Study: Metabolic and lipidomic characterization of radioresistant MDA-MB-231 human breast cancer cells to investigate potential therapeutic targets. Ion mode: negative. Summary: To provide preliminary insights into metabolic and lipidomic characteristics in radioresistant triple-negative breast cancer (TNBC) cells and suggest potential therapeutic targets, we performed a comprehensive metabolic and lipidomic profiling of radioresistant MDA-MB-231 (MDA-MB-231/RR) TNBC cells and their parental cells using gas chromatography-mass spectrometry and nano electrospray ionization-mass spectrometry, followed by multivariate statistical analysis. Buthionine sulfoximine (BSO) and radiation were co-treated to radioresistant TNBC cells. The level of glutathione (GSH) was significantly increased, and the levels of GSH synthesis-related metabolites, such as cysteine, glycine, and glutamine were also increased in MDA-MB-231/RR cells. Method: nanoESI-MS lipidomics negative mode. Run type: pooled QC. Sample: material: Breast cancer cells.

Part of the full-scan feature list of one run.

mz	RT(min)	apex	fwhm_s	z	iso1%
792.4	1.11	1.6e2	2	-	-
645.2	1.11	1.6e2	1	-	-
598.2	1.11	1.6e2	2	-	-
1083.3	1.11	1.5e2	1	-	-
791.6	1.11	1.4e2	1	-	-
722.4	1.11	1.3e2	1	-	-
1041.0	1.11	1.2e2	2	-	-
1077.4	1.11	1.2e2	1	-	-
860.0	1.11	1.1e2	1	-	-
1072.4	1.11	1.1e2	1	-	-
765.9	1.11	8.5e1	1	-	-
1115.4	1.11	8.4e1	2	-	-
1083.9	1.11	8.3e1	1	-	-
601.4	1.11	8.3e1	1	-	-
1078.7	1.12	1.3e2	1	-	-
871.4	1.12	1.1e2	1	-	-
785.7	1.13	2.7e3	2	-	-
833.8	1.13	6.8e2	5	-	-
782.9	1.13	5.2e2	2	-	-
539.5	1.13	4.6e2	5	-	-
504.7	1.13	4.0e2	2	-	-
1082.9	1.13	2.2e2	2	-	-
564.8	1.13	2.8e3	3	1	51
807.6	1.13	2.7e3	5	1	56
563.8	1.13	2.6e3	3	-	-
584.2	1.13	2.3e3	3	-	-
585.9	1.13	2.2e3	2	-	-
586.4	1.13	2.1e3	2	-	-
610.7	1.13	2.1e3	3	-	-
566.4	1.13	2.0e3	2	-	-
560.8	1.13	1.7e3	2	-	-
789.1	1.13	1.6e3	5	1	65
757.9	1.13	1.6e3	3	-	-
759.1	1.13	1.6e3	5	-	-
784.9	1.13	1.5e3	3	-	-
759.5	1.13	1.5e3	3	-	-
758.6	1.13	1.5e3	5	-	-
806.3	1.13	1.4e3	5	-	-
560.3	1.13	1.4e3	3	-	-
783.7	1.13	1.3e3	5	-	-
760.8	1.13	1.3e3	5	-	-
758.3	1.13	1.3e3	5	-	-
806.8	1.13	1.2e3	3	-	-
784.1	1.13	1.2e3	5	-	-
807.1	1.13	1.2e3	5	-	-
885.5	1.13	1.2e3	3	1	47
805.9	1.13	1.2e3	5	-	-
784.5	1.13	1.1e3	5	-	-
831.9	1.13	1.1e3	5	-	-
831.6	1.13	1.1e3	5	-	-
593.8	1.13	1.1e3	2	-	-
538.9	1.13	1.1e3	2	1	32
818.4	1.13	1.1e3	5	-	-
833.2	1.13	1.0e3	3	1	80
832.1	1.13	1.0e3	3	-	-
1039.5	1.13	1.0e3	3	1	68
790.5	1.13	9.8e2	5	-	-
811.2	1.13	9.6e2	3	1	48
783.4	1.13	9.6e2	5	-	-
863.7	1.13	8.9e2	3	-	-
834.7	1.13	8.9e2	5	-	-
568.0	1.13	8.6e2	2	-	-
1066.8	1.13	8.5e2	5	-	-
835.5	1.13	8.3e2	3	-	-
830.8	1.13	7.9e2	5	-	-
590.9	1.13	7.9e2	3	-	-
1067.2	1.13	7.8e2	5	-	-
1067.5	1.13	7.7e2	5	-	-
634.9	1.13	7.7e2	3	-	-
581.7	1.13	7.3e2	2	-	-
805.2	1.13	7.3e2	2	-	-
836.5	1.13	7.1e2	5	1	53
597.9	1.13	7.1e2	5	-	-
775.7	1.13	7.0e2	5	-	-
863.4	1.13	6.7e2	5	-	-
816.3	1.13	6.6e2	5	-	-
792.3	1.13	6.6e2	5	-	-
569.7	1.13	6.6e2	3	-	-
635.3	1.13	6.5e2	2	-	-
1039.0	1.13	6.3e2	3	1	95
1066.4	1.13	6.2e2	3	-	-
593.2	1.13	5.9e2	2	-	-
1086.6	1.13	5.6e2	2	1	79
804.4	1.13	5.3e2	5	-	-
1064.4	1.13	5.1e2	5	-	-
1061.9	1.13	5.1e2	3	1	78
627.8	1.13	5.0e2	5	-	-
604.1	1.13	4.9e2	3	-	-
733.6	1.13	4.8e2	5	-	-
804.7	1.13	4.8e2	5	-	-
846.4	1.13	4.8e2	5	1	48
836.2	1.13	4.8e2	5	-	-
649.0	1.13	4.8e2	5	-	-
1066.1	1.13	4.6e2	5	-	-
757.4	1.13	4.3e2	5	-	-
1079.8	1.13	4.2e2	3	-	-
782.6	1.13	4.2e2	2	-	-
1060.2	1.13	4.2e2	3	-	-
805.0	1.13	3.9e2	5	-	-
1054.8	1.13	3.8e2	3	-	-
1052.4	1.13	3.5e2	2	-	-
1014.3	1.13	3.5e2	2	-	-
772.1	1.13	3.3e2	5	-	-
537.9	1.15	1.4e3	5	-	-
535.8	1.15	8.6e2	5	-	-
774.3	1.15	4.4e2	5	1	72
538.3	1.17	2.0e3	5	-	-
536.1	1.17	1.8e3	5	-	-
595.9	1.17	1.6e3	4	-	-
600.1	1.17	1.4e3	4	1	59
785.4	1.17	1.3e3	5	-	-
599.6	1.17	1.1e3	5	1	59
642.0	1.17	1.1e3	5	-	-
758.0	1.17	1.0e3	5	-	-
579.0	1.17	8.7e2	5	-	-
748.7	1.17	7.8e2	5	-	-
599.2	1.17	7.7e2	5	-	-
642.5	1.17	7.5e2	5	1	47
1064.1	1.17	6.0e2	5	-	-
523.3	1.17	5.5e2	5	-	-
861.5	1.17	5.2e2	5	-	-
1087.3	1.17	4.7e2	5	-	-
677.1	1.17	4.5e2	5	-	-
1069.2	1.17	4.1e2	5	1	98
845.5	1.17	3.8e2	5	-	-
849.6	1.17	3.4e2	5	-	-
596.4	1.20	2.2e3	5	-	-
597.5	1.20	1.5e3	5	-	-
597.0	1.20	1.2e3	3	-	-
598.6	1.20	1.2e3	5	-	-
644.2	1.20	1.0e3	4	-	-
646.0	1.20	5.1e2	5	-	-
838.6	1.20	3.1e2	5	-	-
594.2	1.26	2.8e3	4	1	46
596.1	1.26	1.7e3	4	-	-
592.1	1.26	1.5e3	4	1	45
595.6	1.30	6.9e2	4	-	-
591.4	1.30	5.5e2	6	-	-
787.8	1.44	2.7e3	10	-	-
539.3	1.44	2.6e3	9	-	-
536.4	1.44	2.2e3	9	-	-
540.0	1.44	9.5e2	9	-	-
790.2	1.44	8.9e2	9	-	-
644.9	1.44	4.3e2	10	-	-
647.4	1.45	6.0e2	10	-	-
775.6	1.45	5.8e2	10	-	-
786.8	1.52	2.8e3	5	-	-
538.7	1.52	2.7e3	9	-	-
592.1	1.52	2.7e3	6	-	-
592.4	1.52	2.6e3	6	-	-
785.4	1.52	2.5e3	5	-	-
578.0	1.52	2.3e3	5	-	-
593.4	1.52	2.1e3	5	-	-
633.4	1.52	2.0e3	6	-	-
640.3	1.52	1.9e3	6	-	-
581.6	1.52	1.8e3	5	-	-
634.1	1.52	1.6e3	5	-	-
598.1	1.52	1.6e3	6	-	-
634.5	1.52	1.4e3	5	-	-
549.9	1.52	1.4e3	5	-	-
639.7	1.52	1.4e3	6	-	-
599.4	1.52	1.3e3	5	-	-
790.5	1.52	1.3e3	9	1	40
510.8	1.52	1.3e3	6	-	-
598.7	1.52	1.3e3	5	-	-
600.7	1.52	1.2e3	5	-	-
579.8	1.52	1.1e3	6	-	-
620.3	1.52	1.1e3	6	-	-
1063.9	1.52	1.1e3	6	-	-
602.0	1.52	1.0e3	8	-	-
548.7	1.52	1.0e3	6	-	-
601.0	1.52	9.8e2	6	-	-
644.3	1.52	9.8e2	9	-	-
548.3	1.52	8.9e2	7	-	-
656.9	1.52	8.7e2	5	-	-
661.1	1.52	8.1e2	5	-	-
620.0	1.52	8.0e2	5	-	-
650.2	1.52	7.9e2	6	-	-
638.7	1.52	7.1e2	5	-	-
648.0	1.52	7.0e2	10	-	-
763.2	1.52	6.8e2	5	-	-
647.0	1.52	6.8e2	9	-	-
1070.8	1.52	6.2e2	4	-	-
816.4	1.52	6.2e2	9	1	79
483.5	1.52	6.0e2	5	-	-
764.3	1.52	5.8e2	5	-	-
547.3	1.52	5.7e2	6	-	-
819.3	1.52	5.6e2	9	-	-
1102.0	1.52	5.0e2	3	-	-
1094.9	1.52	5.0e2	2	-	-
538.1	1.54	1.6e3	4	-	-
1076.3	1.54	2.9e2	4	-	-
585.9	1.55	2.8e3	4	-	-
584.1	1.55	2.6e3	4	-	-
559.0	1.55	2.4e3	1	-	-
536.7	1.55	2.1e3	4	-	-
536.3	1.55	2.0e3	1	-	-
607.0	1.55	1.9e3	1	-	-
582.5	1.55	1.8e3	4	-	-
787.8	1.55	1.8e3	1	-	-
538.9	1.55	1.7e3	4	1	29
557.0	1.55	1.7e3	1	-	-
807.0	1.55	1.4e3	1	-	-
784.9	1.55	1.4e3	1	-	-
540.3	1.55	1.3e3	4	1	32
557.9	1.55	1.2e3	1	-	-
809.6	1.55	1.2e3	1	-	-
590.1	1.55	1.2e3	4	-	-
759.0	1.55	1.1e3	1	-	-
508.6	1.55	1.1e3	1	-	-
549.3	1.55	1.0e3	1	-	-
805.6	1.55	1.0e3	1	-	-
1040.5	1.55	9.2e2	4	1	101
624.2	1.55	8.7e2	4	-	-
534.1	1.55	8.6e2	1	-	-
718.6	1.55	8.2e2	2	-	-
577.1	1.55	8.0e2	1	-	-
863.6	1.55	8.0e2	4	1	57
551.1	1.55	7.9e2	1	-	-
835.3	1.55	7.6e2	1	-	-
762.5	1.55	7.4e2	1	-	-
819.7	1.55	7.3e2	4	1	62
630.0	1.55	7.3e2	2	-	-
623.8	1.55	6.9e2	4	-	-
1039.2	1.55	6.7e2	4	-	-
1064.5	1.55	6.2e2	1	-	-
654.9	1.55	6.2e2	4	-	-
751.6	1.55	4.4e2	4	-	-
622.7	1.55	4.4e2	4	-	-
820.2	1.55	3.8e2	4	-	-
538.4	1.56	2.2e3	4	-	-
590.4	1.56	1.9e3	4	-	-
539.5	1.56	1.9e3	4	-	-
589.4	1.56	1.8e3	4	-	-
622.3	1.56	1.2e3	4	-	-
623.2	1.56	1.1e3	7	-	-
861.7	1.56	1.1e3	4	1	45
624.8	1.56	1.0e3	4	-	-
620.5	1.56	9.0e2	4	-	-
656.2	1.56	8.8e2	4	-	-
790.8	1.56	8.5e2	4	-	-
791.5	1.56	8.4e2	4	1	65
1041.4	1.56	7.6e2	4	1	98
722.7	1.56	5.7e2	4	-	-
845.6	1.56	5.6e2	4	-	-
646.3	1.56	5.5e2	4	-	-
1076.7	1.56	4.5e2	4	-	-
788.2	1.66	2.4e3	2	1	54
587.2	1.66	2.4e3	5	1	45
535.5	1.66	2.3e3	4	-	-
885.5	1.66	1.9e3	5	-	-
566.5	1.66	1.9e3	2	-	-
616.1	1.66	1.7e3	3	1	52
575.9	1.66	1.3e3	15	-	-
560.0	1.66	1.2e3	5	-	-
631.9	1.66	9.5e2	5	-	-
757.9	1.66	9.5e2	5	-	-
818.4	1.66	9.2e2	11	-	-
819.3	1.66	8.4e2	9	-	-
634.2	1.66	7.3e2	5	-	-
550.6	1.66	7.1e2	4	-	-
597.1	1.66	7.0e2	5	-	-
510.3	1.66	6.3e2	5	-	-
591.5	1.66	5.6e2	10	-	-
551.7	1.66	4.7e2	6	-	-
666.2	1.66	4.2e2	6	-	-
620.8	1.66	3.9e2	4	-	-
853.6	1.66	3.6e2	6	-	-
803.9	1.66	3.6e2	5	-	-
547.9	1.66	3.4e2	6	-	-
548.2	1.66	3.3e2	4	-	-
607.1	1.70	2.0e3	6	-	-
805.5	1.70	1.4e3	9	-	-
552.2	1.70	1.1e3	11	-	-
776.6	1.70	1.0e3	9	-	-
637.9	1.70	8.4e2	11	-	-
633.9	1.70	8.3e2	6	-	-
829.6	1.70	4.3e2	3	-	-
589.6	1.73	2.8e3	6	-	-
761.3	1.73	2.7e3	6	1	64
1066.5	1.73	2.7e3	6	1	91
635.4	1.73	2.6e3	6	1	43
632.8	1.73	2.6e3	6	-	-
1067.2	1.73	2.5e3	6	-	-
579.0	1.73	2.5e3	6	-	-
511.7	1.73	2.5e3	6	-	-
590.6	1.73	2.5e3	6	-	-
887.7	1.73	2.5e3	4	-	-
512.1	1.73	2.4e3	6	-	-
591.7	1.73	2.4e3	6	-	-
558.7	1.73	2.4e3	8	-	-
831.8	1.73	2.4e3	7	1	82
1065.3	1.73	2.3e3	7	-	-
833.9	1.73	2.3e3	7	1	74
806.4	1.73	2.3e3	6	-	-
806.8	1.73	2.2e3	6	-	-
580.8	1.73	2.2e3	7	-	-
580.5	1.73	2.2e3	6	-	-
600.5	1.73	2.2e3	6	-	-
807.1	1.73	2.2e3	6	-	-
581.3	1.73	2.2e3	7	-	-
1065.7	1.73	2.2e3	6	1	104
581.8	1.73	2.1e3	6	-	-
835.8	1.73	2.1e3	6	1	70
593.6	1.73	2.1e3	6	-	-
551.0	1.73	2.1e3	9	-	-
790.4	1.73	2.1e3	7	1	47
551.9	1.73	2.1e3	6	-	-
615.2	1.73	2.0e3	9	-	-
834.6	1.73	2.0e3	6	1	55
863.7	1.73	2.0e3	6	1	73
640.3	1.73	2.0e3	8	1	56
805.8	1.73	2.0e3	6	-	-
1040.1	1.73	1.9e3	6	1	101
626.6	1.73	1.9e3	6	1	52
624.6	1.73	1.9e3	6	1	53
598.7	1.73	1.8e3	6	-	-
509.2	1.73	1.8e3	11	-	-
552.8	1.73	1.8e3	6	-	-
1064.7	1.73	1.8e3	9	-	-
1088.4	1.73	1.8e3	6	1	91
834.3	1.73	1.8e3	6	1	62
759.1	1.73	1.7e3	9	-	-
576.9	1.73	1.7e3	6	-	-
550.5	1.73	1.7e3	6	-	-
1065.0	1.73	1.7e3	6	-	-
748.7	1.73	1.7e3	10	-	-
549.6	1.73	1.7e3	6	-	-
593.2	1.73	1.6e3	6	-	-
1038.7	1.73	1.6e3	7	-	-
601.7	1.73	1.6e3	9	-	-
1069.6	1.73	1.6e3	6	1	63
606.5	1.73	1.6e3	2	-	-
1064.3	1.73	1.6e3	6	-	-
1040.4	1.73	1.6e3	9	1	78
641.6	1.73	1.6e3	9	-	-
576.2	1.73	1.5e3	7	-	-
577.8	1.73	1.5e3	6	-	-
1038.3	1.73	1.5e3	4	-	-
1087.3	1.73	1.5e3	9	-	-
1064.0	1.73	1.5e3	6	-	-
831.5	1.73	1.5e3	8	-	-
577.5	1.73	1.5e3	6	-	-
883.6	1.73	1.5e3	2	-	-
598.1	1.73	1.5e3	12	-	-
605.7	1.73	1.5e3	6	-	-
1086.7	1.73	1.5e3	6	1	91
510.6	1.73	1.5e3	9	-	-
1041.9	1.73	1.5e3	9	1	75
643.5	1.73	1.4e3	4	-	-
1061.6	1.73	1.4e3	9	1	95
886.4	1.73	1.4e3	6	-	-
783.7	1.73	1.4e3	6	-	-
639.3	1.73	1.4e3	6	-	-
1037.8	1.73	1.4e3	9	-	-
1063.0	1.73	1.4e3	2	-	-
831.2	1.73	1.4e3	11	-	-
533.9	1.73	1.4e3	6	-	-
648.7	1.73	1.3e3	9	-	-
555.9	1.73	1.3e3	6	-	-
1063.3	1.73	1.3e3	6	-	-
637.1	1.73	1.3e3	6	-	-
534.1	1.73	1.2e3	7	-	-
1037.4	1.73	1.2e3	6	-	-
1035.5	1.73	1.2e3	6	1	75
622.6	1.73	1.2e3	8	-	-
591.2	1.73	1.2e3	5	-	-
624.0	1.73	1.2e3	6	-	-
554.8	1.73	1.2e3	9	-	-
719.8	1.73	1.2e3	8	-	-
757.6	1.73	1.2e3	6	-	-
659.5	1.73	1.2e3	6	1	63
659.3	1.73	1.2e3	6	-	-
656.2	1.73	1.1e3	9	-	-
654.4	1.73	1.1e3	7	-	-
658.5	1.73	1.1e3	6	-	-
1085.9	1.73	1.1e3	6	-	-
620.3	1.73	1.1e3	8	-	-
654.9	1.73	1.1e3	11	1	68
1062.4	1.73	1.1e3	9	-	-
1012.8	1.73	1.1e3	2	1	69
605.1	1.73	1.1e3	10	-	-
570.8	1.73	1.1e3	6	-	-
640.7	1.73	1.1e3	7	-	-
1111.8	1.73	1.1e3	6	-	-
636.8	1.73	1.1e3	6	-	-
655.3	1.73	1.1e3	6	-	-
656.7	1.73	1.0e3	9	-	-
577.2	1.73	1.0e3	11	-	-
1059.6	1.73	1.0e3	9	-	-
1095.2	1.73	1.0e3	6	-	-
623.4	1.73	1.0e3	6	-	-
569.4	1.73	1.0e3	7	-	-
657.7	1.73	1.0e3	2	-	-
507.4	1.73	1.0e3	8	-	-
816.3	1.73	1.0e3	9	-	-
829.9	1.73	1.0e3	6	-	-
1036.5	1.73	9.9e2	6	-	-
628.7	1.73	9.9e2	13	-	-
549.1	1.73	9.7e2	11	-	-
